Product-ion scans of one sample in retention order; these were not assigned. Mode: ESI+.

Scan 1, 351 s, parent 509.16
mz           intensity
-------------------------
337.2798     2.0
366.3213     2.2
412.7029     2.4
420.2173     4.6
432.3941     4.9
438.2303     2.9
445.1837     5.6
446.1922     2.5
447.0833     12.9
448.1214     3.0
449.3543     2.9
450.0091     3.6
455.0626     5.2
462.5207     2.5
463.2206     10.4
464.3274     3.9
465.0867     16.1
469.6908     2.7
472.3043     5.0
473.1047     16.7
474.0790     8.1
478.3193     2.8
481.4683     4.1
490.2743     15.2
491.0533     100.0
492.0069     32.4

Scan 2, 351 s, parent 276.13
mz           intensity
-------------------------
164.0791     2.4
173.0085     2.1
174.0238     2.6
175.1080     2.3
176.1788     2.4
186.0989     2.5
188.2360     2.0
190.1993     2.3
202.1003     3.8
204.1984     4.9
212.1724     6.0
214.2164     4.4
216.0477     12.1
217.1212     5.0
218.0854     2.9
230.1537     20.2
231.0965     3.8
232.0797     13.0
233.2025     4.0
240.1122     5.0
240.9951     2.9
244.1033     2.0
244.9591     2.5
246.0500     3.3
248.0352     10.7
257.1627     6.9
258.1101     100.0
259.0667     19.8
261.0477     4.0

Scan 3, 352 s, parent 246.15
mz           intensity
-------------------------
124.0275     1.6
133.9907     2.0
146.1529     1.3
162.0242     2.5
170.0360     1.6
171.0297     2.9
172.0198     4.2
174.0642     3.5
183.9562     1.5
186.0375     6.2
187.0339     12.8
188.0306     3.3
190.1978     2.2
200.2077     5.7
200.9882     2.3
202.1111     11.3
203.1480     2.9
204.1142     6.2
205.1964     6.8
210.1288     2.9
214.1375     2.5
215.0832     1.5
218.1493     4.8
228.0771     63.6
229.0103     13.3
230.9966     14.8
237.2623     4.6
246.1504     100.0

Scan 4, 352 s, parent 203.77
mz           intensity
-------------------------
110.1327     2.5
126.0347     10.8
129.1000     4.8
131.8870     2.3
134.0371     2.4
138.1031     2.3
143.0415     2.1
144.0024     3.5
147.0645     2.1
148.0144     3.1
156.8983     6.2
158.1136     7.5
159.1553     5.0
160.0944     9.9
160.9827     17.5
161.9141     11.0
168.1245     7.5
171.1046     2.3
172.1646     3.7
173.2133     3.8
175.1086     7.8
176.1421     13.8
176.9710     2.1
185.0487     100.0
185.9710     93.2
187.0067     6.2
188.2148     4.0
189.0029     9.1
190.9743     2.1
195.0692     6.8

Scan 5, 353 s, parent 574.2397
mz           intensity
-------------------------
494.2334     100.0
512.2644     2.9
529.3359     2.2
538.0673     5.3
539.0046     8.4
543.1057     10.6
555.1921     4.2
556.1271     24.1
557.0524     11.4

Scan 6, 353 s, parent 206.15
mz           intensity
-------------------------
131.0377     2.2
131.9431     3.0
133.9681     2.9
136.1029     2.9
145.0004     2.5
147.0951     6.1
148.1339     4.2
149.0782     3.2
150.0141     4.7
159.9852     19.6
161.1654     3.2
162.0137     6.8
163.1689     2.3
164.0100     13.4
176.1318     2.2
177.0228     3.4
177.9837     12.2
179.1830     2.7
188.0606     100.0
188.9898     49.3
191.1461     13.4
197.1119     2.8

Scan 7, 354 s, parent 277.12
mz           intensity
-------------------------
188.1697     2.1
189.0842     2.6
190.9992     3.1
203.0202     4.4
205.1673     2.5
214.2365     2.4
215.1469     4.2
217.1086     5.8
218.1715     6.3
219.0969     4.0
221.1627     2.1
231.0807     25.6
231.9660     7.3
233.1293     17.2
234.1419     2.2
235.2252     7.3
241.0876     4.0
245.7513     2.3
247.0901     7.8
249.2408     5.2
256.1828     3.0
258.2130     10.0
259.0829     100.0
260.1818     15.3
267.9334     4.7

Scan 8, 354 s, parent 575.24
mz           intensity
-------------------------
463.5454     2.6
464.2865     3.0
494.1898     100.0
495.2719     82.4
513.2388     5.0
514.2197     2.3
528.9507     2.0
531.1548     10.3
539.2009     13.4
539.9854     7.7
543.1182     8.1
544.1082     11.7
556.1613     3.9
557.1030     53.2
558.0186     22.2

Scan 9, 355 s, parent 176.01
mz           intensity
-------------------------
74.9011      2.3
88.9535      8.4
96.0677      3.7
116.0691     6.9
117.8606     2.6
120.0107     5.5
128.0768     2.5
129.9799     35.1
131.1148     4.0
132.0355     2.7
132.9905     5.1
134.1443     14.2
135.0057     8.0
140.1309     10.9
143.9708     10.8
145.0510     3.3
147.0821     3.1
148.0477     16.8
149.0550     2.4
153.1423     2.9
157.9096     100.0
158.9602     23.0
161.1156     2.6
167.0831     4.8

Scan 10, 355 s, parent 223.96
mz           intensity
-------------------------
122.0941     2.5
122.9796     2.3
148.1872     2.1
150.0500     5.4
151.0665     3.1
152.0648     3.0
154.1768     2.5
163.0277     8.7
164.0112     9.9
164.9999     10.8
177.0217     10.3
178.1238     14.6
179.1003     7.4
180.2141     8.4
181.0912     2.3
182.0112     4.4
182.9187     4.3
188.1674     2.4
189.1527     2.8
191.0735     5.2
192.0291     6.7
193.0382     6.7
194.9747     6.1
196.0088     3.8
204.9819     86.6
206.0327     100.0
206.9660     11.7
215.0278     2.2

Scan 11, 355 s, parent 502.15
mz           intensity
-------------------------
316.2506     2.3
366.9974     2.3
372.2166     2.4
402.2444     2.3
413.1025     3.6
414.0562     2.2
420.1437     2.2
425.2788     2.5
426.3573     2.2
439.0961     3.9
440.0477     5.4
441.2606     4.2
442.1251     3.7
443.1647     2.5
448.1102     7.3
448.9940     5.5
455.9839     7.4
458.1798     14.5
466.1098     14.1
467.0056     24.4
470.1467     3.8
472.2365     2.0
480.5229     2.3
483.1848     12.4
484.0956     100.0
484.9311     41.5

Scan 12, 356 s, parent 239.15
mz           intensity
-------------------------
88.8788      40.5
132.9955     100.0
150.9115     9.7
165.1120     4.4
176.9998     24.9
179.1853     2.3
193.0577     8.5
193.9381     3.4
195.0966     12.5
203.1644     2.9
207.0653     2.0
211.1686     3.9
216.7679     2.6
220.1036     2.9
221.0076     46.7
222.0458     9.9
230.1001     3.7

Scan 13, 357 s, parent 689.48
mz           intensity
-------------------------
274.3365     3.2
357.3329     3.3
426.2454     4.1
441.2344     2.8
455.3953     2.8
493.3083     2.4
508.3081     3.7
516.4247     2.6
521.1596     5.3
521.8827     3.6
525.9632     3.2
543.1260     7.0
548.1260     4.6
558.1021     3.8
565.0842     4.6
589.1411     2.4
601.1328     7.4
603.7722     3.1
608.0700     5.6
614.4308     3.6
616.3948     9.1
621.1852     3.9
628.1531     3.6
630.2035     5.3
636.8869     3.4
643.1556     5.8
643.9734     3.9
645.1652     22.5
646.0146     14.6
653.1072     23.7
654.2076     15.5
667.6522     8.4
671.0288     100.0
672.1997     37.4
673.0850     5.3
679.7623     2.8

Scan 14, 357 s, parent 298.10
mz           intensity
-------------------------
135.9692     100.0
145.1030     3.3
162.9758     8.1
165.0055     2.9
186.0659     3.2
194.1830     2.1
209.0806     2.1
220.1139     2.3
224.0729     3.6
233.2576     2.1
234.0576     3.4
235.1983     3.9
236.2244     4.0
237.1652     2.2
238.0538     5.4
240.0810     3.3
251.0748     4.3
252.0096     12.5
253.0538     4.8
254.1724     5.6
255.0572     3.4
256.0746     4.3
261.1447     2.7
262.1026     6.0
262.9284     2.3
266.0392     6.7
270.1747     4.2
279.1001     32.7
280.0977     79.7
281.0324     11.7
288.0771     2.2
288.8513     3.2

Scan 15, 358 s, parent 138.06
mz           intensity
-------------------------
72.0328      6.6
81.0726      6.4
81.9071      3.7
85.0647      9.2
93.0334      6.7
93.9449      21.4
95.0351      35.0
96.0879      100.0
97.0705      18.0
98.0223      3.6
107.0731     9.3
110.0061     64.6
110.8587     34.6
117.0129     12.9
119.9603     87.3
120.9488     38.9
122.9625     2.9

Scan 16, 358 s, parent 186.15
mz           intensity
-------------------------
88.0919      7.6
97.9384      2.3
100.0784     2.0
111.9031     4.7
113.8527     2.7
126.0221     32.4
127.0230     54.9
127.9696     2.1
128.8995     6.7
138.1508     4.4
139.9949     100.0
141.9615     8.9
143.9148     16.6
144.9636     2.6
149.8815     2.8
154.0714     2.8
155.9578     3.5
157.9984     8.7
168.0570     78.2
169.0519     14.1
176.8527     4.4

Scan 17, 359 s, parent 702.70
mz           intensity
-------------------------
279.3364     3.3
360.1755     3.9
393.8784     3.3
446.2359     3.8
483.3669     5.4
495.1981     5.4
496.2124     3.5
526.3934     3.3
542.3269     4.0
565.2885     5.5
594.2766     6.5
603.2589     5.6
622.1462     7.2
626.5173     4.3
633.7263     4.8
638.3884     6.2
639.5193     8.3
640.0620     4.7
642.2817     3.3
648.2523     4.3
649.1973     5.1
650.0645     9.7
653.0792     3.8
655.2361     3.6
656.3287     3.4
658.1572     25.2
659.1877     14.5
666.1537     16.5
666.6920     17.5
667.2568     11.4
668.1238     5.1
670.2088     4.1
684.1682     100.0
685.1004     77.2
685.8726     3.6
693.3792     8.3

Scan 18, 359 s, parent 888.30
mz           intensity
-------------------------
320.1999     14.7
356.0592     13.8
369.7414     11.6
388.1673     7.9
394.0970     8.1
402.9767     10.2
445.1627     7.3
473.5513     16.4
535.1176     15.9
573.9789     10.5
643.3495     10.9
649.4191     11.0
653.0096     7.8
673.4321     15.0
687.4771     10.6
694.3463     10.0
724.3790     20.6
726.0934     7.6
728.1520     17.4
741.4011     6.7
766.2477     20.9
775.5798     8.4
790.3425     12.0
810.9935     13.5
826.1754     21.5
840.3037     19.8
843.3101     9.7
844.1064     18.0
851.3454     100.0
852.2513     69.3
852.8312     37.1
853.3453     8.4
856.3984     20.6
869.3715     62.9
870.0414     54.1
870.9868     13.5

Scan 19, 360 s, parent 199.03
mz           intensity
-------------------------
66.9226      9.0
68.9170      16.2
70.9167      8.8
71.9266      8.8
78.9757      8.8
80.9254      20.3
82.9188      35.9
83.9025      9.2
85.8867      10.6
92.8912      15.6
95.0226      23.4
97.0754      39.5
97.9472      9.0
100.0384     13.2
107.0516     21.4
108.9289     5.8
110.9783     18.1
113.9829     15.7
120.9683     24.1
124.0822     5.3
124.9677     12.8
128.1286     9.0
135.1197     6.2
138.9842     14.6
153.1910     19.0
154.0148     14.7
154.9885     5.1
156.1597     10.6
158.0389     26.2
163.0351     18.1
163.9798     5.2
167.1066     5.9
171.0734     41.3
180.1178     28.6
181.0328     100.0
181.8739     10.1

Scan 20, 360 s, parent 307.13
mz           intensity
-------------------------
176.1289     3.7
190.1985     3.3
206.0609     3.0
216.2096     3.3
217.0347     5.1
218.1588     3.8
219.0831     3.4
220.1914     3.0
221.1332     2.9
233.1927     3.1
234.2586     5.9
244.2404     4.8
245.1025     8.3
246.0396     4.1
247.1328     4.8
248.0566     5.9
249.2262     3.2
260.1799     5.6
261.0331     11.8
262.1063     15.1
263.1114     27.0
264.1222     5.6
265.0465     2.8
270.2050     2.8
271.0879     10.1
272.2383     2.9
274.1377     3.0
275.1363     5.4
276.1039     4.2
277.1455     9.6
279.1710     9.9
288.1019     30.9
289.0695     100.0
290.0818     20.9
297.9928     5.3
299.3462     3.4

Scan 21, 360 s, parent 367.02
mz           intensity
-------------------------
236.1620     2.2
276.2732     2.2
279.1189     2.2
286.0947     2.0
288.0475     2.7
292.1969     2.2
294.3374     4.0
302.9313     2.2
304.0703     3.8
305.1137     7.4
306.1183     4.5
307.1410     2.7
308.2280     2.2
309.0064     2.4
313.0502     2.1
320.1173     8.4
321.0783     12.4
322.1610     14.7
323.1420     11.1
324.9912     2.4
330.1419     3.9
331.1259     12.0
334.1821     2.1
335.1934     4.6
337.2836     2.6
338.0729     3.1
348.1081     56.4
349.0559     100.0
350.0217     14.6

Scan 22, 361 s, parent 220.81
mz           intensity
-------------------------
120.9772     2.3
123.1479     3.5
134.1293     3.9
136.9598     4.9
145.9386     2.8
146.9727     3.5
148.1297     5.5
148.9719     2.3
149.9338     4.5
150.9361     5.2
151.9991     2.5
153.0349     2.8
160.1574     4.8
161.0341     9.0
162.0735     5.2
163.0188     3.6
164.0832     2.8
164.9810     9.0
174.0368     15.5
175.1285     13.9
176.1003     20.5
177.0439     20.2
178.0342     17.6
178.9849     13.1
188.0726     4.7
189.2026     6.6
190.0028     4.6
191.1621     11.6
191.9913     17.1
193.0904     23.1
202.0637     76.0
203.0541     100.0
204.0733     12.0
206.1476     5.5
211.2301     12.7
212.0277     4.4

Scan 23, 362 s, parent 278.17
mz           intensity
-------------------------
158.0710     2.4
160.1819     3.1
174.0390     6.6
178.1965     4.4
190.1048     5.8
191.1671     2.4
192.1435     2.3
198.0325     3.8
202.1337     2.4
204.0210     5.1
205.0938     3.5
205.9672     2.6
207.0799     6.6
214.2125     4.7
215.0292     6.9
216.0844     7.1
217.0005     13.6
218.0763     10.7
219.1076     11.6
220.1263     3.9
231.0406     5.5
232.1275     26.7
233.1642     9.9
234.1877     19.0
235.0939     28.0
236.2058     3.5
242.0693     6.2
243.1910     3.4
246.1158     6.6
249.1389     2.4
250.0741     3.6
260.1046     100.0
261.0455     18.8

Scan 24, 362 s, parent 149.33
mz           intensity
-------------------------
81.0892      5.9
83.0833      2.0
86.9186      7.5
88.9489      2.6
92.0514      9.6
92.9381      12.2
102.8578     22.9
104.1079     3.7
106.0165     24.0
106.9329     31.0
107.9172     21.7
118.8715     3.2
121.0024     24.0
122.9551     4.0
127.0144     66.9
131.0106     100.0
132.0041     49.9
139.8912     13.7

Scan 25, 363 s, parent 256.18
mz           intensity
-------------------------
130.0569     3.3
138.0133     2.3
142.1147     2.1
171.8392     2.1
179.1367     2.9
182.0312     7.4
191.1579     2.4
192.1070     3.4
194.9786     2.9
196.0914     16.9
196.9419     2.3
198.2407     4.9
208.0715     3.0
210.1051     12.9
210.9925     5.7
212.1770     8.1
213.0256     3.3
214.0926     7.0
220.1517     5.0
221.0426     5.4
224.1264     4.6
226.9820     2.7
228.0528     4.2
229.2914     4.5
232.9001     2.4
237.1910     6.8
238.0614     100.0
239.1117     76.4
240.9852     2.2
246.8428     6.3

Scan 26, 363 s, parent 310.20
mz           intensity
-------------------------
150.0177     4.8
178.1067     2.9
180.1339     2.2
206.1796     2.4
221.0875     2.5
224.0488     2.5
232.0280     2.3
236.1391     2.8
246.0227     4.1
248.0381     9.3
249.0249     3.6
250.0318     8.1
251.0919     4.0
260.9634     2.3
262.2260     3.4
262.9868     6.2
264.1631     14.6
265.0710     4.1
266.0336     11.6
267.2772     2.1
268.1783     3.7
274.0742     10.2
275.0831     3.1
278.0725     6.0
280.0060     3.1
281.9753     9.7
291.1031     4.3
292.1138     100.0
293.0398     13.8

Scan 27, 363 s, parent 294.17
mz           intensity
-------------------------
96.0301      2.8
178.1689     2.8
180.0116     2.0
204.0106     2.4
206.1810     2.6
208.2168     2.2
210.1424     2.2
219.9821     2.8
230.0936     14.0
232.0469     3.8
233.0869     3.0
234.1752     7.7
235.1274     2.0
248.1526     18.2
249.1009     4.7
250.1275     15.6
258.1265     7.8
259.0722     3.2
261.8704     2.5
264.0043     3.6
266.0192     2.7
276.1296     100.0
277.0292     10.3
285.1459     2.5

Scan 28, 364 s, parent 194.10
mz           intensity
-------------------------
98.0799      2.9
123.9025     27.4
134.1406     4.5
134.8951     9.9
137.0418     7.4
138.0859     7.9
147.9515     28.5
148.9967     14.7
150.0430     7.8
151.0945     29.7
152.0598     12.0
153.0033     19.2
162.0098     6.0
163.0770     5.3
165.0307     6.8
166.0358     17.6
166.8315     3.0
170.8997     2.6
175.1429     2.8
175.9717     100.0
176.9952     9.1
179.1438     10.0

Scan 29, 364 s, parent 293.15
mz           intensity
-------------------------
176.1955     5.3
177.1098     3.0
189.0157     2.5
190.1284     2.3
192.0764     2.3
202.1098     3.0
205.0900     2.5
207.1647     4.0
218.1391     4.3
219.1921     5.5
220.1808     5.4
221.1028     4.0
228.1057     4.7
229.1210     4.7
230.0871     4.4
231.1395     6.4
232.0475     3.8
232.9947     9.6
234.0618     3.8
236.9355     3.0
245.2098     3.9
246.0406     6.9
247.1292     27.3
248.0893     7.1
249.0923     10.1
249.9502     3.8
257.1010     6.1
261.0762     3.4
263.1454     10.3
264.0203     4.0
265.0266     8.7
266.0054     2.7
274.1652     27.3
275.0442     100.0
276.1514     19.2
284.1641     2.6

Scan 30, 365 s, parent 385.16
mz           intensity
-------------------------
240.2130     2.1
265.1312     3.1
277.1405     2.7
299.3202     2.4
303.1774     2.7
305.1961     5.9
313.1722     2.4
321.0149     3.0
322.2730     2.3
323.1210     5.4
323.9310     3.2
325.1626     5.2
326.1713     2.7
331.0690     3.4
339.0411     16.3
340.0319     5.2
341.0296     11.6
349.2112     8.8
350.0980     4.6
352.9916     3.4
357.0959     4.0
366.3041     3.2
367.1127     100.0
368.0248     25.8
376.3031     2.1

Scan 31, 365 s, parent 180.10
mz           intensity
-------------------------
120.0359     100.0
137.9669     7.4
152.1449     6.8
162.0433     35.6
163.0461     28.0

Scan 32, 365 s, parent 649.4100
mz           intensity
-------------------------
252.2137     2.4
332.2134     3.7
356.1192     4.2
361.0406     2.4
367.9206     2.6
379.2057     3.5
443.6734     4.7
472.8057     2.4
477.3031     2.6
490.0898     2.3
525.3826     2.4
541.2366     4.1
545.1823     2.4
546.2501     3.0
549.2650     2.7
557.3217     2.4
561.0829     2.6
569.1779     9.0
585.0739     3.4
587.1680     2.3
588.3984     6.4
595.1487     5.7
596.0935     2.4
597.0851     2.6
605.1021     11.1
606.1736     5.4
611.6216     3.3
613.1395     22.0
614.0733     16.9
619.3436     2.4
621.2334     2.6
623.2935     3.8
631.1799     100.0
632.1086     22.5
633.2483     4.1
640.8630     3.2

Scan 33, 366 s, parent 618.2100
mz           intensity
-------------------------
182.0453     2.3
257.2392     2.4
277.1107     2.1
314.1035     3.7
392.0915     2.1
411.1034     2.8
434.0810     3.8
452.9435     2.5
468.4721     2.7
518.9171     5.3
529.1791     3.7
535.0337     2.3
536.1056     3.6
537.6335     5.0
538.3669     2.4
544.3424     2.2
554.2394     3.0
556.1657     11.2
557.0281     7.6
558.2271     4.4
564.5406     7.2
565.3381     4.0
572.2710     12.8
573.4309     4.1
574.3945     12.2
575.1115     2.6
581.1152     2.8
583.0624     21.4
586.2429     4.3
587.6797     2.6
590.0986     3.9
595.6437     4.5
599.1003     9.7
600.0128     100.0
600.6387     13.6
601.2849     24.5

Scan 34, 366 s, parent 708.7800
mz           intensity
-------------------------
268.2997     3.1
369.7699     3.1
451.7069     3.7
506.3112     4.6
531.4465     3.4
549.2927     6.3
580.0550     4.3
581.3369     4.4
593.2018     3.3
602.3771     4.9
603.0516     3.4
604.1522     4.8
610.9284     4.4
621.0110     7.0
637.2969     3.7
639.0651     3.1
645.1183     4.2
646.3187     9.9
647.2033     12.7
648.2097     4.2
658.2791     4.4
662.3629     3.2
663.2533     4.4
664.2604     12.8
665.2256     7.6
666.2147     4.5
667.7793     3.7
672.0760     10.0
672.9807     11.3
673.8721     3.4
676.3086     5.4
677.7916     4.6
690.1109     56.8
691.1626     100.0
692.1352     11.5
699.3947     5.4

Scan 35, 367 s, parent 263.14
mz           intensity
-------------------------
176.0588     2.1
190.1113     2.2
190.9774     2.2
201.1751     2.8
203.0571     3.2
205.0834     2.3
217.1768     11.5
218.0417     4.5
219.1756     12.0
220.0836     4.5
221.0937     6.4
227.0000     7.2
233.0829     4.5
235.1962     4.7
244.1455     6.5
245.0576     100.0
246.1367     9.6
254.1718     2.7

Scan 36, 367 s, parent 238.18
mz           intensity
-------------------------
115.9148     3.7
121.0507     2.9
124.1565     2.1
124.9697     4.0
138.1743     4.3
150.1111     2.7
152.0265     2.0
154.0909     2.8
162.1102     2.6
162.9419     3.3
165.9273     4.3
167.9384     5.2
176.1295     6.3
178.0769     31.8
179.2008     4.4
191.0515     4.3
192.0886     16.7
192.9543     3.7
194.0765     10.7
195.1545     2.1
196.0649     11.5
202.0424     3.9
206.1505     5.7
208.1476     4.5
210.2041     14.8
215.8858     2.1
220.0946     100.0
221.0739     10.3
223.1313     3.9
228.9540     7.5

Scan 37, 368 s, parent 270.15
mz           intensity
-------------------------
125.9428     4.4
140.0371     2.0
153.1324     3.9
168.1849     9.5
169.9681     3.1
171.9889     2.5
181.1816     2.6
182.1177     2.7
189.9697     3.5
192.2024     4.5
194.0873     2.3
195.0495     2.9
195.9899     6.5
204.1654     2.3
208.1510     3.9
210.1431     15.2
216.1154     2.9
222.0999     3.9
224.1259     20.1
225.0435     4.1
226.0881     10.3
228.0988     7.6
234.0721     8.4
238.0631     4.8
240.1584     32.5
242.2474     6.7
252.1196     100.0
253.1124     67.8
261.0229     3.7

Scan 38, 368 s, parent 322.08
mz           intensity
-------------------------
136.1013     2.3
170.0784     2.7
182.0039     2.4
192.1770     2.5
199.9983     2.4
202.1292     3.2
208.0989     2.6
218.0302     2.4
229.9918     4.3
231.9945     5.1
236.1467     2.9
238.0163     2.4
240.1293     2.5
248.0221     6.0
250.0854     6.5
258.0833     3.8
259.1058     3.0
260.1067     7.9
261.0868     2.9
262.0680     10.7
263.1353     3.8
266.0587     2.9
268.0109     3.4
275.2489     2.6
276.1334     27.9
276.9590     4.3
278.1328     13.7
284.0701     2.4
286.0124     10.4
286.8472     4.7
292.2600     5.0
294.1300     5.6
303.1688     5.4
304.0656     100.0
305.0528     21.4
313.2222     2.7

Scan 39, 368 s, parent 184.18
mz           intensity
-------------------------
98.1188      2.2
102.0606     3.6
109.9252     3.0
112.1176     2.9
122.9570     8.0
124.0634     14.2
125.0712     15.1
125.9985     2.2
139.1319     3.0
140.0958     6.4
141.9944     44.4
142.8537     21.0
151.9887     9.6
152.8947     2.7
153.9840     26.2
156.0390     13.7
161.1624     5.9
165.9237     100.0
167.0634     15.2
175.1674     6.1

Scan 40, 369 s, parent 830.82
mz           intensity
-------------------------
344.3726     10.6
371.4042     7.0
412.4127     6.2
422.1514     5.2
440.2483     8.5
472.1238     10.7
476.2607     7.0
498.4622     13.1
525.1480     12.4
580.3412     5.9
611.1334     6.0
611.7147     11.1
643.5054     5.2
646.9672     5.5
679.3112     6.6
713.2038     5.3
715.3491     5.7
719.3303     7.1
738.1445     10.7
743.5206     5.1
750.2690     18.2
761.0920     6.2
766.8605     11.4
767.4293     11.5
769.3981     6.3
777.1984     5.5
785.3730     14.4
786.3625     26.8
794.0749     11.9
794.9763     9.0
801.1872     7.5
804.0964     5.7
811.4987     11.8
812.1057     100.0
813.2044     60.1
822.2966     8.5

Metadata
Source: Spheciospongia vesparium
MS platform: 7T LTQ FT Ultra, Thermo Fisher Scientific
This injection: material: seawater dissolved organic matter extract; method: reverse phase LC, positive ESI, FT-ICR; setting: near-shore hard bottom reef; treatment: inhalant reef water
Project: MetaboLights MTBLS281 - GNPS Sponge exhalent seawater contains a unique chemical profile of dissolved organic matter
Tags: Coral reef sea water
Repository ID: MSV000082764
